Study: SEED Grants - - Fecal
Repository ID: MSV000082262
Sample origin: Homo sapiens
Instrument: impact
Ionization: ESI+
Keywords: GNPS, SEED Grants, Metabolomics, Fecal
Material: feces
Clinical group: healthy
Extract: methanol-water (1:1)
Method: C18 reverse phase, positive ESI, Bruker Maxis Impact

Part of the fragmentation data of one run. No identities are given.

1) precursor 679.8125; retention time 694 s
380.2462 <57>;
389.2530 <47>;
409.2674 <77>;
438.2926 <100>;
438.7936 <56>;
467.3129 <89>;
467.8196 <56>;
496.3305 <82>;
525.3535 <55>;
677.4655 <73>

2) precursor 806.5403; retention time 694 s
158.9655 <5>;
226.9540 <20>;
265.9642 <8>;
783.5441 <89>;
783.8787 <100>;
784.2145 <70>;
784.5482 <36>;
784.8847 <18>;
785.2123 <4>;
803.2319 <5>

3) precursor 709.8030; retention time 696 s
226.9530 <2>;
686.8062 <83>;
687.1412 <100>;
687.4755 <62>;
687.8110 <29>;
688.1438 <10>;
688.4787 <4>;
706.1569 <2>;
706.4839 <2>;
707.4868 <4>

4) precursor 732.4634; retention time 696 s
226.9526 <35>;
362.9318 <7>;
686.8062 <80>;
687.1414 <100>;
687.4747 <57>;
687.8096 <36>;
688.1434 <13>;
730.1598 <17>;
730.4974 <19>;
730.8313 <22>

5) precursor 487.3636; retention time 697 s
80.9507 <3>;
90.9775 <12>;
129.9881 <7>;
158.9655 <9>;
175.0378 <3>;
216.9251 <5>;
226.9532 <5>;
487.3624 <100>

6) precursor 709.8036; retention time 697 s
686.8071 <89>;
687.1415 <100>;
687.4765 <69>;
687.8108 <32>;
688.1447 <13>;
688.4781 <4>;
706.1502 <4>;
706.4902 <3>;
706.8243 <2>;
707.4951 <3>

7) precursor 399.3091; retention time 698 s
85.9993 <8>;
90.9765 <11>;
129.9894 <50>;
158.9635 <6>;
399.3120 <100>

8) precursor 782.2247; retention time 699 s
226.9525 <82>;
265.9646 <96>;
438.2908 <61>;
467.3078 <100>;
496.3366 <42>;
496.8319 <44>;
525.3558 <70>;
687.1382 <41>;
780.3121 <41>;
780.7216 <39>

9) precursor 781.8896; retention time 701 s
226.9537 <100>;
265.9625 <46>;
380.2497 <42>;
438.2952 <40>;
447.2940 <47>;
467.3121 <45>;
525.3552 <56>;
778.2095 <62>;
778.5396 <46>;
778.8825 <39>

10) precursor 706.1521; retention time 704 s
90.9767 <5>;
158.9653 <18>;
226.9528 <54>;
362.9273 <7>;
686.8079 <100>;
687.1403 <100>;
687.4752 <62>;
687.8104 <26>;
688.1422 <5>;
706.1544 <99>

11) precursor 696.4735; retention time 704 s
158.9662 <9>;
216.9230 <8>;
218.9237 <11>;
226.9531 <46>;
380.2488 <9>;
680.4708 <8>;
680.7265 <20>;
680.9628 <17>;
693.4749 <14>;
696.4733 <100>

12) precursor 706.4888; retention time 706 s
158.9651 <6>;
226.9524 <22>;
362.9298 <2>;
686.8055 <30>;
687.1410 <35>;
687.4752 <18>;
687.8088 <8>;
688.1425 <2>;
704.6677 <2>;
706.4879 <100>

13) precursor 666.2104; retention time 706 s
90.9761 <7>;
129.9870 <11>;
158.9650 <19>;
226.9530 <57>;
265.9639 <9>;
294.9384 <4>;
663.4159 <6>;
663.4681 <37>;
664.4754 <21>;
666.2083 <100>

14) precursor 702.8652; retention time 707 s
90.9771 <5>;
158.9655 <24>;
226.9519 <100>;
265.9629 <5>;
294.9401 <6>;
362.9294 <17>;
430.9188 <7>;
447.2950 <3>;
496.3342 <4>;
666.2059 <3>

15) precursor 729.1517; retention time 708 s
226.9509 <10>;
686.8038 <9>;
687.1402 <15>;
705.4799 <10>;
705.8125 <9>;
706.1528 <91>;
706.4875 <100>;
706.8230 <71>;
707.1565 <37>;
707.4965 <11>

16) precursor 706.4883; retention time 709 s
90.9778 <1>;
158.9657 <3>;
226.9528 <11>;
265.9631 <1>;
362.9310 <1>;
686.8043 <6>;
687.1403 <8>;
687.4714 <4>;
687.8091 <1>;
706.4880 <100>

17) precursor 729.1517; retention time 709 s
226.9529 <6>;
705.4849 <6>;
705.8193 <5>;
706.1521 <100>;
706.4885 <100>;
706.8229 <69>;
707.1561 <31>;
707.4899 <14>;
709.9929 <6>;
725.5020 <5>

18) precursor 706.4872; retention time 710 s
90.9766 <1>;
158.9655 <2>;
226.9530 <7>;
265.9645 <1>;
686.8083 <3>;
687.1390 <3>;
687.4752 <2>;
687.8074 <1>;
704.4698 <1>;
706.4877 <100>

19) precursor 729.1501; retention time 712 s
226.9518 <4>;
706.1515 <87>;
706.4876 <100>;
706.8209 <64>;
707.1559 <32>;
707.4893 <16>;
707.8243 <4>;
709.7475 <3>;
725.4941 <3>;
725.8335 <3>

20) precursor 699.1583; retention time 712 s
158.9651 <23>;
226.9528 <100>;
362.9273 <15>;
380.2460 <9>;
409.2689 <12>;
430.9145 <8>;
438.2920 <12>;
467.3099 <15>;
496.3317 <11>;
680.7175 <9>

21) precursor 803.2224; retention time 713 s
158.9640 <9>;
226.9523 <35>;
362.9272 <9>;
783.2817 <7>;
783.5419 <94>;
783.8776 <100>;
784.2093 <60>;
784.5465 <26>;
784.8749 <8>;
803.2227 <90>

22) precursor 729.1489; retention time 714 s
226.9505 <2>;
706.1525 <98>;
706.4866 <100>;
706.8209 <68>;
707.1566 <32>;
707.4891 <14>;
707.8189 <5>;
709.7412 <3>;
709.9927 <3>;
725.4959 <3>

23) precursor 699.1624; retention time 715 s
158.9645 <23>;
226.9529 <100>;
362.9298 <15>;
380.2514 <12>;
389.2515 <8>;
438.2902 <13>;
467.3087 <12>;
496.3327 <16>;
525.3540 <10>;
680.4674 <7>

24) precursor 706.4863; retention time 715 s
158.9646 <1>;
226.9519 <3>;
438.2905 <1>;
467.3103 <1>;
706.4866 <100>

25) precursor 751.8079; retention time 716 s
226.9510 <8>;
706.1525 <88>;
706.4871 <100>;
706.8196 <59>;
707.1551 <26>;
707.4890 <15>;
749.5052 <15>;
749.8433 <14>;
750.1765 <14>;
750.2565 <9>

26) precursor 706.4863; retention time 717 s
158.9650 <1>;
226.9520 <3>;
409.2668 <1>;
438.2895 <1>;
706.4863 <100>

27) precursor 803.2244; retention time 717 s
158.9664 <6>;
226.9521 <32>;
265.9632 <6>;
362.9277 <8>;
430.9150 <4>;
783.5430 <32>;
783.8764 <50>;
784.2118 <31>;
784.5461 <12>;
803.2220 <100>

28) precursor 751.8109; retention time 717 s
226.9515 <11>;
706.1522 <100>;
706.4851 <93>;
706.8243 <73>;
707.1556 <38>;
707.4929 <9>;
749.5082 <21>;
749.8405 <23>;
750.1770 <16>;
750.2585 <12>

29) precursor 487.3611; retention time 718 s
90.9779 <14>;
148.9807 <4>;
158.9641 <10>;
216.9259 <10>;
217.0793 <4>;
485.3679 <6>;
487.3604 <100>

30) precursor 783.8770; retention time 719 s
158.9632 <2>;
226.9521 <8>;
265.9623 <3>;
362.9292 <2>;
706.1494 <3>;
706.4902 <3>;
706.8165 <2>;
780.5154 <2>;
780.7216 <5>;
783.8763 <100>

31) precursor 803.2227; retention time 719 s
158.9646 <4>;
226.9513 <19>;
265.9691 <3>;
362.9249 <6>;
783.2889 <3>;
783.5420 <21>;
783.8754 <22>;
784.2099 <13>;
784.5472 <5>;
803.2247 <100>

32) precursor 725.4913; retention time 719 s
226.9513 <4>;
706.1516 <93>;
706.4864 <100>;
706.7438 <3>;
706.8195 <62>;
707.1551 <31>;
707.4878 <9>;
707.8229 <4>;
709.7350 <3>;
725.4962 <11>

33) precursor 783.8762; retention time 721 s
158.9659 <3>;
226.9524 <7>;
265.9632 <5>;
706.4876 <3>;
706.8175 <3>;
771.7106 <4>;
771.9182 <3>;
780.5202 <4>;
780.7162 <3>;
783.8758 <100>

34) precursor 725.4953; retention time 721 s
226.9509 <4>;
706.1519 <100>;
706.4869 <100>;
706.8217 <62>;
707.1541 <27>;
707.4926 <9>;
707.8281 <3>;
709.7365 <3>;
709.9896 <3>;
725.5009 <18>

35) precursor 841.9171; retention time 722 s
158.9643 <13>;
226.9522 <86>;
265.9620 <8>;
294.9363 <10>;
362.9272 <32>;
430.9139 <25>;
498.9044 <6>;
706.4890 <3>;
784.2111 <5>;
841.9197 <100>

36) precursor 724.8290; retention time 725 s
226.9530 <7>;
265.9626 <3>;
706.1521 <90>;
706.4859 <100>;
706.8211 <46>;
707.1530 <21>;
707.4921 <5>;
709.7278 <2>;
709.9832 <5>;
724.8304 <15>

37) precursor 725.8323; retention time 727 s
226.9505 <9>;
706.1507 <96>;
706.4858 <100>;
706.8213 <46>;
707.1584 <21>;
707.4889 <10>;
709.7405 <4>;
723.9988 <3>;
724.2422 <5>;
725.8328 <73>

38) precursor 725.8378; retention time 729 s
226.9532 <9>;
320.8636 <5>;
706.1520 <81>;
706.4849 <100>;
706.8192 <56>;
707.1565 <25>;
709.9951 <7>;
710.2417 <4>;
724.2515 <4>;
725.8340 <91>

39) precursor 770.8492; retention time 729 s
90.9767 <6>;
158.9647 <18>;
226.9521 <100>;
227.9572 <3>;
294.9396 <8>;
362.9267 <24>;
430.9141 <13>;
498.8979 <3>;
706.4853 <3>;
726.4995 <3>

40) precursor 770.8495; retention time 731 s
90.9767 <4>;
158.9644 <17>;
226.9522 <100>;
227.9551 <3>;
228.9561 <2>;
294.9383 <7>;
362.9268 <21>;
430.9147 <15>;
431.9178 <2>;
498.9009 <3>

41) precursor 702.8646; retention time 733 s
90.9760 <7>;
158.9655 <24>;
216.9228 <3>;
226.9525 <100>;
227.9549 <4>;
288.9202 <3>;
294.9406 <6>;
296.8640 <4>;
362.9272 <11>;
430.9144 <7>

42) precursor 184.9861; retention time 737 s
97.9691 <42>;
113.9644 <51>;
115.9796 <10>;
116.9727 <100>;
117.9810 <20>;
118.9431 <19>;
118.9674 <21>;
126.9685 <20>;
131.9742 <27>;
136.9541 <18>
